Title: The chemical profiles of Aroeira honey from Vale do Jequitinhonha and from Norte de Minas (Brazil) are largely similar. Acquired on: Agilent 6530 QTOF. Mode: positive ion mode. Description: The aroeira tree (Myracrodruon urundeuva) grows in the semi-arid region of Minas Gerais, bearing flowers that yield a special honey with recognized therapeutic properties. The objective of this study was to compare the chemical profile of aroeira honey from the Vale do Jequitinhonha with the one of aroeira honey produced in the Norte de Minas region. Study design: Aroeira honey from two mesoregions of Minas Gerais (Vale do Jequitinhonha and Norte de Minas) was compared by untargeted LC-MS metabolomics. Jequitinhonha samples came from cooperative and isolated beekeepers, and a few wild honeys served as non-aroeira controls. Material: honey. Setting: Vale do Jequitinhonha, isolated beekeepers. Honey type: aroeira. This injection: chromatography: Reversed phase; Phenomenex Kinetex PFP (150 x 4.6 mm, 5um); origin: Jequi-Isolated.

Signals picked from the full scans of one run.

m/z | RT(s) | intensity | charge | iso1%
127.072 | 346 | 1.2e3 | - | -
383.145 | 347 | 4.6e3 | 1 | 37
315.156 | 347 | 1.6e3 | - | -
121.029 | 349 | 3.3e3 | - | -
244.942 | 349 | 2.0e3 | - | -
133.065 | 349 | 1.4e3 | - | -
144.977 | 349 | 1.1e3 | - | -
241.105 | 350 | 2.2e3 | - | -
150.111 | 351 | 1.5e3 | - | -
120.081 | 351 | 1.3e3 | - | -
223.064 | 351 | 1.1e3 | - | -
290.112 | 351 | 3.4e3 | - | -
299.114 | 351 | 1.6e3 | - | -
382.146 | 351 | 1.6e3 | - | -
315.160 | 351 | 1.4e3 | - | -
272.104 | 352 | 1.2e3 | - | -
110.070 | 353 | 2.0e3 | - | -
234.150 | 353 | 1.7e3 | - | -
316.994 | 353 | 1.3e3 | - | -
322.129 | 354 | 3.8e3 | 1 | 23
219.112 | 354 | 1.1e3 | - | -
399.139 | 354 | 1.2e3 | - | -
180.039 | 354 | 1.2e3 | - | -
126.965 | 354 | 1.1e3 | - | -
543.182 | 355 | 2.1e3 | - | -
365.106 | 355 | 1.6e3 | - | -
321.145 | 355 | 1.5e3 | - | -
175.919 | 355 | 1.5e3 | - | -
137.964 | 355 | 1.2e3 | - | -
311.137 | 355 | 1.1e3 | - | -
132.080 | 355 | 1.9e3 | - | -
279.159 | 355 | 1.7e3 | - | -
263.092 | 356 | 3.2e3 | 1 | 21
132.044 | 356 | 2.1e3 | - | -
167.034 | 356 | 1.1e3 | - | -
255.269 | 356 | 1.1e3 | - | -
130.065 | 356 | 2.5e3 | - | -
177.103 | 356 | 2.4e3 | - | -
132.045 | 356 | 2.1e3 | - | -
159.093 | 356 | 1.5e3 | - | -
234.148 | 356 | 1.4e3 | - | -
148.074 | 357 | 1.6e3 | - | -
170.997 | 357 | 1.2e3 | - | -
383.145 | 357 | 2.5e3 | 1 | 22
351.119 | 357 | 1.9e3 | - | -
216.979 | 357 | 1.3e3 | - | -
255.124 | 357 | 1.3e3 | - | -
105.034 | 357 | 1.2e3 | - | -
310.126 | 358 | 1.4e3 | - | -
160.110 | 358 | 1.1e3 | - | -
127.072 | 358 | 1.4e3 | - | -
162.131 | 358 | 1.2e3 | - | -
141.956 | 358 | 1.1e3 | - | -
109.102 | 358 | 1.1e3 | - | -
353.171 | 359 | 3.5e3 | - | -
141.004 | 359 | 1.5e3 | - | -
329.172 | 359 | 2.0e3 | - | -
338.124 | 359 | 1.5e3 | 1 | 34
122.055 | 359 | 1.2e3 | - | -
158.060 | 359 | 1.1e3 | - | -
161.060 | 360 | 1.5e3 | - | -
140.953 | 360 | 1.1e3 | - | -
219.047 | 361 | 1.1e3 | - | -
124.039 | 361 | 1.9e3 | - | -
140.957 | 363 | 1.4e3 | - | -
266.100 | 363 | 1.2e3 | - | -
441.801 | 363 | 1.3e3 | - | -
128.951 | 364 | 2.8e3 | - | -
116.931 | 364 | 1.6e3 | - | -
391.289 | 365 | 1.2e3 | - | -
166.125 | 365 | 1.1e3 | - | -
216.122 | 365 | 1.1e3 | - | -
131.930 | 366 | 4.2e3 | - | -
511.193 | 366 | 2.3e3 | 1 | 39
149.059 | 366 | 1.8e3 | - | -
308.112 | 366 | 1.7e3 | - | -
175.918 | 366 | 1.6e3 | - | -
315.156 | 366 | 1.7e3 | - | -
265.023 | 366 | 1.3e3 | - | -
320.114 | 366 | 1.2e3 | - | -
923.012 | 367 | 2.7e3 | 1 | 25
308.115 | 368 | 1.5e3 | - | -
126.968 | 368 | 1.1e3 | - | -
180.102 | 368 | 2.8e3 | - | -
121.029 | 369 | 2.7e3 | - | -
136.061 | 369 | 1.7e3 | - | -
382.148 | 369 | 1.5e3 | - | -
301.199 | 369 | 1.1e3 | - | -
490.191 | 370 | 4.5e3 | - | -
150.076 | 370 | 2.2e3 | - | -
282.120 | 370 | 2.1e3 | - | -
311.073 | 370 | 1.8e3 | - | -
194.118 | 371 | 3.7e3 | - | -
365.130 | 371 | 1.6e3 | - | -
188.083 | 371 | 1.3e3 | - | -
391.283 | 371 | 1.1e3 | - | -
135.044 | 371 | 1.6e3 | - | -
207.032 | 371 | 1.2e3 | - | -
161.061 | 372 | 1.3e3 | - | -
107.049 | 374 | 1.6e3 | - | -
333.106 | 374 | 1.1e3 | - | -
351.121 | 375 | 4.0e3 | 1 | 24
280.118 | 375 | 1.1e3 | - | -
244.097 | 375 | 2.1e3 | - | -
174.090 | 375 | 2.0e3 | - | -
303.145 | 375 | 1.2e3 | - | -
274.107 | 376 | 3.7e3 | 1 | 29
312.135 | 376 | 3.7e3 | - | -
220.096 | 376 | 3.0e3 | - | -
265.126 | 376 | 1.5e3 | - | -
159.066 | 376 | 1.2e3 | - | -
166.086 | 376 | 2.3e3 | - | -
158.062 | 376 | 1.3e3 | - | -
136.075 | 377 | 1.4e3 | - | -
278.138 | 377 | 1.3e3 | - | -
131.072 | 377 | 1.1e3 | - | -
162.086 | 377 | 1.1e3 | - | -
132.081 | 377 | 2.8e3 | - | -
153.042 | 378 | 1.2e3 | - | -
323.123 | 378 | 1.9e3 | - | -
445.796 | 379 | 1.6e3 | - | -
143.071 | 379 | 1.5e3 | - | -
236.128 | 379 | 1.1e3 | - | -
279.162 | 379 | 1.3e3 | - | -
159.090 | 380 | 2.5e3 | - | -
329.170 | 380 | 2.2e3 | - | -
320.113 | 380 | 1.3e3 | - | -
111.043 | 380 | 1.1e3 | - | -
129.102 | 380 | 1.1e3 | - | -
339.155 | 381 | 2.9e3 | 1 | 21
255.123 | 381 | 2.1e3 | - | -
150.113 | 382 | 1.3e3 | - | -
174.148 | 382 | 4.5e3 | 1 | 21
128.070 | 382 | 1.1e3 | - | -
329.174 | 383 | 1.6e3 | - | -
328.191 | 383 | 1.5e3 | - | -
189.101 | 383 | 1.1e3 | - | -
104.009 | 383 | 1.1e3 | - | -
445.795 | 384 | 1.5e3 | - | -
265.124 | 384 | 1.1e3 | - | -
232.096 | 384 | 2.1e3 | 1 | 28
391.284 | 384 | 1.1e3 | - | -
158.060 | 385 | 2.0e3 | - | -
100.957 | 385 | 1.9e3 | - | -
109.103 | 385 | 1.4e3 | - | -
122.968 | 385 | 1.4e3 | - | -
114.065 | 385 | 1.2e3 | - | -
179.068 | 385 | 1.1e3 | - | -
141.002 | 385 | 1.3e3 | - | -
136.040 | 385 | 1.1e3 | - | -
175.920 | 386 | 1.4e3 | - | -
232.097 | 386 | 1.7e3 | - | -
315.157 | 388 | 1.7e3 | - | -
136.074 | 388 | 1.5e3 | - | -
146.059 | 388 | 1.5e3 | - | -
343.129 | 388 | 1.3e3 | - | -
365.106 | 389 | 2.1e3 | - | -
113.963 | 389 | 1.9e3 | - | -
152.980 | 389 | 1.5e3 | - | -
162.130 | 389 | 1.5e3 | - | -
135.046 | 389 | 1.2e3 | - | -
321.145 | 389 | 1.1e3 | - | -
178.122 | 390 | 2.1e3 | - | -
265.024 | 390 | 1.7e3 | - | -
486.043 | 390 | 1.1e3 | - | -
266.130 | 391 | 1.6e3 | - | -
404.060 | 391 | 1.6e3 | - | -
140.957 | 391 | 1.5e3 | - | -
294.124 | 391 | 2.8e3 | - | -
652.244 | 391 | 2.1e3 | - | -
297.240 | 391 | 1.6e3 | - | -
333.144 | 391 | 1.3e3 | - | -
228.101 | 391 | 1.1e3 | - | -
283.137 | 392 | 4.6e3 | - | -
274.108 | 392 | 2.3e3 | - | -
244.097 | 392 | 2.1e3 | - | -
217.105 | 392 | 1.9e3 | - | -
218.080 | 392 | 1.8e3 | - | -
150.091 | 392 | 1.6e3 | - | -
250.106 | 392 | 1.5e3 | - | -
202.084 | 392 | 1.1e3 | - | -
248.151 | 392 | 1.1e3 | - | -
315.096 | 392 | 1.1e3 | - | -
313.137 | 392 | 4.4e3 | - | -
731.171 | 392 | 2.1e3 | 1 | 41
388.079 | 392 | 1.7e3 | - | -
174.093 | 392 | 1.5e3 | - | -
402.063 | 393 | 2.8e3 | 1 | 31
144.080 | 393 | 2.5e3 | - | -
276.054 | 393 | 2.1e3 | - | -
546.146 | 393 | 1.6e3 | - | -
190.086 | 393 | 1.5e3 | - | -
709.190 | 393 | 2.6e3 | - | -
412.092 | 393 | 1.9e3 | - | -
446.203 | 393 | 1.9e3 | - | -
715.200 | 393 | 1.6e3 | - | -
138.966 | 393 | 1.4e3 | - | -
174.148 | 393 | 1.4e3 | - | -
721.214 | 393 | 1.2e3 | - | -
386.146 | 394 | 1.2e3 | - | -
